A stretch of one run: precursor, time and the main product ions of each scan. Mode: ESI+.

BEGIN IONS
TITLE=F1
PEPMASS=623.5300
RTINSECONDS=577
349.1369 100
423.1477 95
576.1212 91
569.1522 70
551.1282 68
469.1214 60
589.3491 50
576.9439 44
423.2914 41
419.1411 41
606.3082 34
369.1184 31
578.0081 31
560.1862 30
591.1306 30
605.2159 30
570.1497 29
477.0542 28
599.6498 28
441.2383 27
579.0612 27
438.1948 27
551.7112 27
576.3379 26
586.3106 26
457.3186 25
574.8601 24
569.4362 23
495.2644 23
582.3632 22
299.1584 22
605.3933 22
496.2260 22
611.2428 21
531.0222 21
607.4559 21
END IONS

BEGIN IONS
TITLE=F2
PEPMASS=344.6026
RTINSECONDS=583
120.1420 100
300.3187 66
102.1391 50
301.3448 22
244.9670 5
121.1514 5
282.2676 4
325.1882 3
326.2521 3
103.1235 2
313.0843 2
299.3170 2
342.9279 2
302.3135 2
236.0655 2
118.1319 2
298.2264 1
268.3176 1
315.0531 1
316.3345 1
327.2643 1
END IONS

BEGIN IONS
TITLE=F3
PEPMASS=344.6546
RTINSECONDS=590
244.9599 100
120.1634 93
300.3490 88
102.1369 56
298.3044 19
327.1035 18
301.3690 18
325.0949 18
303.1486 14
297.1383 13
163.0331 12
326.2475 10
332.9281 10
329.9399 9
286.8344 9
240.1819 9
323.3069 8
165.0842 8
266.2817 8
283.1801 8
299.0729 7
280.8661 7
306.0532 6
116.0843 6
246.0397 6
307.3701 6
315.0677 6
316.9596 6
121.1058 6
245.7922 5
338.9908 5
242.9594 5
172.1467 4
END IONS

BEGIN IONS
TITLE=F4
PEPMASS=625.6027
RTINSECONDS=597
375.1592 100
513.2064 99
553.2012 53
287.1364 49
391.1189 45
271.0663 38
514.2412 30
347.0952 27
331.0728 24
419.1682 24
227.1430 22
376.1680 21
315.0469 19
272.1334 17
273.1631 17
199.1023 15
303.1051 15
301.2667 14
257.1090 13
259.1116 11
215.0938 11
527.5807 11
349.1077 10
317.1732 9
492.8032 9
607.3145 8
243.0864 8
348.1586 6
316.1559 6
359.0222 6
608.1093 6
214.0033 6
200.0192 6
213.0532 6
333.1090 5
229.0041 5
END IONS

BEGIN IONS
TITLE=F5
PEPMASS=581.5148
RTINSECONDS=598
469.1947 100
331.1182 72
470.2484 60
243.0854 43
375.1660 33
199.0943 26
347.1099 23
271.1483 19
214.0364 17
315.1257 15
452.3212 15
171.0680 14
509.1046 14
332.1799 12
287.0730 11
200.0871 11
303.1158 10
471.3113 9
468.1502 9
552.3031 9
510.2027 9
560.4281 9
227.1655 9
563.2196 8
517.0421 8
523.2684 8
276.0219 7
273.0735 7
259.0273 7
564.5889 7
214.9740 6
213.0580 6
425.4051 6
244.0348 6
288.0223 5
257.1692 5
END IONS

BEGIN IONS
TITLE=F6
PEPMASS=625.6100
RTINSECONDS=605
578.1440 100
513.1650 84
375.1482 77
419.1744 65
287.1324 56
553.1966 56
580.1323 53
607.3381 46
391.1499 42
271.1484 42
606.3721 38
579.1354 35
554.1515 32
315.1218 32
608.4099 29
609.3892 27
376.0999 27
199.0970 24
603.8776 22
347.1841 22
243.1144 22
215.1940 21
607.8779 19
596.0994 19
589.2547 18
185.0543 18
392.3373 18
331.1157 17
603.4893 16
581.1559 16
605.7981 16
514.1783 16
349.0652 15
578.3195 15
614.6225 15
482.1226 15
END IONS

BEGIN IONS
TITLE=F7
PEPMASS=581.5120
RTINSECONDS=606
331.1409 100
469.1897 92
562.3038 55
564.3608 38
509.2560 34
563.2235 34
483.1262 33
287.0841 33
271.0958 31
470.2774 31
347.1201 30
243.1069 30
565.2699 29
536.2912 28
199.0777 26
481.1955 24
375.1092 24
545.2561 23
535.1444 22
532.7010 21
510.2384 20
452.3115 19
503.2726 19
215.0985 19
304.0237 19
185.0555 18
332.1072 18
536.6158 18
171.0137 17
273.1260 16
553.4390 15
502.0765 15
409.1690 15
506.6522 14
524.2019 14
315.1197 14
END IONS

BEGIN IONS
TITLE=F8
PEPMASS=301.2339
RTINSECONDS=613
245.0887 100
170.9818 20
299.3345 12
246.0677 12
284.1661 9
256.8945 5
286.7105 5
117.0841 4
282.3344 4
174.0518 3
283.2096 2
END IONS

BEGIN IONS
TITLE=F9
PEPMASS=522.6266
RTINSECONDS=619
504.2816 100
505.2847 27
184.0511 22
506.3014 6
301.1083 2
220.1160 2
504.6838 2
481.1505 1
365.0735 1
506.4642 1
184.9901 1
END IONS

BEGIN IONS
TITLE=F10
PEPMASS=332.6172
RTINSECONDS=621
240.2345 100
271.1648 20
241.2462 17
253.2018 11
313.2717 10
189.1289 5
296.3410 5
243.1458 4
272.0864 3
314.2631 3
215.0094 2
220.1155 2
315.8658 2
308.8420 2
278.0620 2
300.3032 2
135.1468 2
277.2405 2
269.0934 2
313.9934 2
161.0307 2
330.2699 1
328.8969 1
283.1085 1
305.2427 1
330.0221 1
273.1516 1
235.2405 1
151.0742 1
261.1157 1
246.9900 1
147.1664 1
191.0215 1
288.0301 1
END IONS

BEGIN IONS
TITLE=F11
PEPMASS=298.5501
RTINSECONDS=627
257.1159 100
279.1472 90
161.1468 55
263.0531 30
281.2081 15
270.1763 14
133.0782 8
282.0114 3
END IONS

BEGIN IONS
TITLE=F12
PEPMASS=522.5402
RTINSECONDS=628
504.3568 100
505.2961 29
184.0670 27
506.3261 18
305.0952 16
503.4823 9
503.1753 9
512.7520 7
425.1791 7
491.4735 5
498.5824 4
485.1673 4
497.9316 4
502.7051 4
481.1837 4
495.4358 4
367.1383 4
221.1177 4
464.1169 4
255.0336 4
463.2451 4
482.0847 4
511.9451 4
301.1162 3
282.2403 3
503.9243 3
514.1044 3
513.4678 3
500.9634 3
446.2093 3
390.7436 3
477.1118 3
509.8578 3
338.0531 3
377.7131 3
424.1823 3
END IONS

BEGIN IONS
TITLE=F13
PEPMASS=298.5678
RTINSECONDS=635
279.2859 100
183.1612 52
280.2143 30
185.9498 17
105.1155 16
184.0896 14
260.9588 13
213.1157 12
258.9278 12
111.1372 11
256.9902 10
163.1470 10
281.0836 8
151.1160 8
129.0836 6
166.1781 6
187.1464 5
139.1110 5
252.1471 5
243.0829 4
184.7739 4
237.2060 1
197.9546 1
END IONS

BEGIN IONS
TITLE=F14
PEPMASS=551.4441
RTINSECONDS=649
465.1699 100
425.1812 98
287.1467 84
528.3727 82
271.1317 57
274.1322 57
532.3020 56
464.2520 56
273.1657 55
294.1235 53
531.8344 48
535.0661 48
534.2928 46
299.1310 44
529.4293 43
466.1723 43
531.3280 42
236.0410 42
514.3768 35
243.0145 35
538.0861 35
530.6133 34
300.0640 34
394.0937 34
534.4916 34
350.1533 32
521.5342 31
453.0767 30
408.3684 30
335.1431 30
300.2469 30
530.2155 29
351.0289 29
332.1170 29
435.4319 28
473.0706 28
END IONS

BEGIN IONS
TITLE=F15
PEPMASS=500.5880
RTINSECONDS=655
482.3699 100
419.2301 45
483.3515 33
421.2302 22
236.1329 8
485.2913 7
420.2139 7
484.3766 6
422.1518 4
481.3511 2
420.3556 2
498.5806 2
497.7078 2
471.2096 1
443.2244 1
422.3649 1
417.2055 1
332.2479 1
454.1736 1
299.1568 1
465.3573 1
END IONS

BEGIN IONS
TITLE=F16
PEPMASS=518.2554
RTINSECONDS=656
362.0685 100
405.9881 67
413.1120 59
280.0829 26
363.0549 20
414.0988 20
293.9186 18
364.0078 18
407.0375 15
321.0403 14
296.0588 14
424.7939 12
468.5075 11
515.9515 11
515.0261 10
342.9509 10
516.2767 10
298.0744 10
405.0626 9
257.0461 9
477.0758 9
403.9331 9
426.2423 9
187.9284 9
514.2688 8
402.2800 8
425.8301 8
498.4803 8
367.0042 8
343.8340 8
515.7384 7
342.0352 7
364.9710 7
478.1735 7
408.0347 7
426.9982 6
END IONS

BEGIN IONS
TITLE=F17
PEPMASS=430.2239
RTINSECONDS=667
311.2935 100
312.2849 23
410.2996 16
411.2674 6
412.3079 5
382.3697 4
304.2206 3
286.1637 3
313.2193 3
298.2756 3
384.4613 2
309.2443 2
340.2488 2
308.2361 2
367.9564 2
392.3481 2
322.1754 2
260.2656 2
413.1530 2
339.2769 2
384.1172 2
267.0765 2
325.3579 2
305.2387 2
390.0298 2
408.8263 2
366.2405 1
254.0207 1
364.2799 1
329.1602 1
285.1312 1
244.1181 1
383.1815 1
156.1464 1
175.1380 1
212.1560 1
END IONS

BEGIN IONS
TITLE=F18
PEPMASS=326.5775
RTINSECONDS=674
307.0848 100
187.2117 94
308.0168 29
307.2671 23
305.6840 18
296.3696 17
282.1832 11
305.1465 10
281.9283 9
308.8654 8
277.9905 8
301.7718 8
320.0217 8
141.1782 8
296.9542 8
214.9902 7
283.2137 7
205.1154 7
252.8034 7
254.2405 7
279.2095 7
314.1156 7
233.0532 7
275.2406 6
280.2094 6
303.2719 6
308.2340 6
289.1774 5
225.0216 5
313.3656 5
END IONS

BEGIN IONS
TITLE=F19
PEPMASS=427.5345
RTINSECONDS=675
409.2459 100
311.2645 97
309.2854 74
324.3339 66
408.2252 59
354.3213 40
381.2429 35
410.2994 32
391.3299 25
312.2477 23
380.3023 22
366.1827 21
325.3062 20
255.1871 19
313.8876 19
404.0382 17
199.0724 16
175.1821 16
284.8973 15
256.2481 15
382.1249 15
189.0302 14
310.3109 14
336.3105 13
303.2322 13
353.3017 13
315.0343 13
308.0837 13
390.2514 13
299.1481 12
307.1883 12
157.0830 12
337.2408 12
314.1744 12
301.1194 12
369.0197 12
END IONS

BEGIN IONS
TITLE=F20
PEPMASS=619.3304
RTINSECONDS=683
619.3381 100
437.1682 17
499.3555 11
603.2261 4
602.4669 4
601.3607 3
500.3027 3
599.2400 3
438.2743 2
578.9662 2
600.4250 2
590.2731 2
600.2104 2
563.8806 1
532.5383 1
540.3513 1
539.4429 1
578.1783 1
600.6710 1
539.2029 1
528.1951 1
593.6487 1
563.3259 1
540.1288 1
457.7931 1
591.3222 1
367.2066 1
602.1188 1
456.3188 1
377.2722 1
561.1825 1
604.3722 1
180.0528 1
260.1160 1
599.9164 1
237.1467 1
END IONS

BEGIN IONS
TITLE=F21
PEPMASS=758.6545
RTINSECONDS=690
738.4916 100
739.5117 71
756.5476 58
664.3438 52
740.2089 47
738.0117 45
739.3158 45
740.5167 38
711.2632 35
741.2837 32
697.5428 31
752.3569 31
612.2700 31
596.7266 29
753.3384 27
752.5443 27
426.0845 27
746.9907 27
665.2334 26
576.3946 26
711.9021 25
742.3416 25
709.9530 24
449.2511 24
753.5659 21
696.9268 21
720.5030 21
666.1909 21
737.5960 20
700.9944 19
714.3392 18
710.8113 18
699.1274 17
741.4748 17
710.1569 17
712.1729 17
END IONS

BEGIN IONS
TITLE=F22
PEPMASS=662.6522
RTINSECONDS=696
549.2342 100
336.1566 85
550.2219 37
449.2464 30
337.1895 17
543.3339 15
551.2488 15
354.1506 12
218.0589 9
643.2846 8
607.3079 8
450.2420 6
407.1162 6
338.1483 5
645.2485 5
644.2566 4
419.2168 4
335.2010 4
535.2004 4
645.5302 3
627.3336 3
364.1506 3
491.3806 3
417.1562 3
467.1761 3
654.3359 3
355.2709 3
351.2243 3
622.0430 3
601.0541 3
552.2837 3
331.9925 2
365.1013 2
615.2327 2
193.8967 2
328.0219 2
END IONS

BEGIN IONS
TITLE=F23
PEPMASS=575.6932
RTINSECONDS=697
477.1668 100
332.0942 57
556.4598 54
478.1681 46
455.3245 44
557.2214 30
557.5173 29
456.2956 25
431.1161 17
558.4249 15
517.3192 14
558.1226 13
559.3923 13
559.2102 13
447.2107 12
497.3751 11
320.2774 10
539.2465 9
476.1941 9
411.1277 9
335.2650 8
333.0507 8
549.3276 8
529.1251 8
400.0872 8
475.1719 8
393.2134 8
546.1306 8
532.2474 8
213.0530 7
280.0829 7
488.8386 7
512.9600 7
433.2312 7
538.5010 7
495.2748 6
END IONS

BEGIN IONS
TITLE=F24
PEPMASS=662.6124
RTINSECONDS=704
549.2384 100
607.3069 76
551.2766 67
336.1244 61
543.3219 44
550.2322 35
544.3904 25
660.4773 21
337.1458 20
449.1689 20
332.1476 19
333.1749 17
645.2400 15
643.2686 14
354.0613 12
643.0512 11
645.4177 11
642.2167 11
634.4189 10
627.4016 10
643.4669 10
495.2151 10
646.3438 10
589.1722 9
449.3640 9
617.2589 9
335.2693 9
481.1291 9
643.6384 8
441.1887 8
608.2783 8
505.2076 8
334.1034 8
253.1525 8
450.0143 8
551.7721 8
END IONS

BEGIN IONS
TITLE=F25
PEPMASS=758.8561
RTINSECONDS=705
757.3268 100
738.4825 92
740.3401 40
735.0079 33
739.2525 28
703.2241 26
721.3780 24
741.3359 23
739.5279 23
665.2172 22
684.3087 22
664.4321 22
756.3618 21
739.9728 21
659.9138 20
478.2747 19
752.4520 19
628.5295 19
712.2028 19
659.3586 18
591.2184 18
715.4072 18
664.2352 18
683.3752 17
695.0722 16
748.5748 16
755.5496 16
710.3861 15
737.7564 15
751.7440 15
742.1906 15
722.4145 15
715.1809 14
753.7049 14
736.2224 14
739.6806 14
END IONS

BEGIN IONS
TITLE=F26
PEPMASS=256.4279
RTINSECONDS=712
130.1468 100
172.1801 56
144.1456 54
214.1866 53
158.1275 51
100.1171 37
149.0763 29
228.2905 27
117.1365 24
233.8230 22
238.2718 21
185.1468 20
237.0960 19
125.1618 19
239.1985 18
159.1930 17
237.2662 17
128.1150 16
156.1369 15
121.1094 15
213.9526 14
173.1882 12
214.7719 12
150.1157 12
163.1640 10
175.0818 10
123.1640 9
170.9313 9
181.1687 8
252.1790 8
137.1087 8
END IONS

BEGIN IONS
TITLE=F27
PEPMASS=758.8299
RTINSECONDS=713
738.4237 100
739.5181 75
586.4425 46
585.4587 43
664.3212 41
665.2781 34
741.2623 32
740.3259 31
738.7115 31
737.3179 29
596.2747 26
584.4678 26
738.0630 25
756.2258 21
710.2679 21
719.4079 18
731.2407 18
575.4042 18
547.1153 17
753.5638 16
711.0733 16
455.2622 16
716.7493 15
754.9908 15
583.4066 15
662.8997 15
752.5951 15
480.3801 15
567.3333 14
711.4608 14
734.9812 13
245.0860 13
756.6312 13
712.4518 13
692.3639 13
339.3316 12
END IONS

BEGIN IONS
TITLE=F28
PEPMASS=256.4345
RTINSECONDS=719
237.1679 100
219.1447 51
238.2038 11
163.0799 8
171.1617 7
109.1374 7
116.1550 7
220.2417 7
153.1349 5
121.1472 5
139.1033 5
185.0551 5
199.2306 4
149.1663 4
143.1508 4
141.8377 4
198.8686 4
172.1480 4
135.0552 3
137.1653 3
125.0427 3
187.1763 3
213.0869 3
250.8051 2
239.0756 2
186.1855 2
177.0784 2
167.2091 1
173.1560 1
159.1671 1
127.0881 1
111.0950 1
164.0333 1
200.1008 1
123.1130 1
193.8685 1
END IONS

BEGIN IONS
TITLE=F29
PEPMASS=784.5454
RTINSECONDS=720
779.4820 100
738.1064 80
722.3880 69
692.1242 68
781.5054 61
736.1130 59
723.3982 49
737.0894 48
782.4806 44
736.3634 39
766.5077 36
598.3760 32
766.1715 30
765.1423 28
739.2319 27
737.2950 27
764.1668 25
599.3829 25
735.3148 24
767.3143 23
765.4896 23
780.4255 19
694.0267 17
693.1699 17
720.0788 15
763.5475 13
778.4965 13
669.2932 13
584.4152 12
748.0755 12
697.5350 12
764.5599 12
746.6445 12
501.2918 12
529.1625 12
471.2085 11
END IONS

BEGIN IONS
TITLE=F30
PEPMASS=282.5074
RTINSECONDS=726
247.2160 100
265.2302 96
248.2375 20
163.1716 17
149.1437 16
266.1938 15
191.1645 15
135.1548 13
177.1685 10
111.1431 8
151.1705 7
137.1480 7
125.1228 6
121.1264 5
165.1545 5
107.1293 4
184.2071 4
156.1130 3
153.1709 3
198.1764 3
226.1967 3
212.2025 3
139.1024 3
205.1532 3
181.1091 3
114.1404 3
167.1527 2
164.2126 2
195.1833 2
170.0843 2
240.2560 2
209.1902 2
219.2112 2
150.1298 1
249.2484 1
223.2063 1
END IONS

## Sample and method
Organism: Fungi
Acquired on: amaZon X
Preparation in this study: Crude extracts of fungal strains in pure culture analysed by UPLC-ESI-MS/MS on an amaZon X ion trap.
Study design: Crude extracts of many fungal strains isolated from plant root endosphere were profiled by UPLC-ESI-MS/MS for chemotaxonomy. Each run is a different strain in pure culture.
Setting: root endosphere isolate
Material: crude extract of pure fungal culture
Method: UPLC-ESI-MS/MS, amaZon X
Project: Metabolomics-based chemotaxonomy of root endophytic fungi - UPLC-ESI-MS/MS dataset
MassIVE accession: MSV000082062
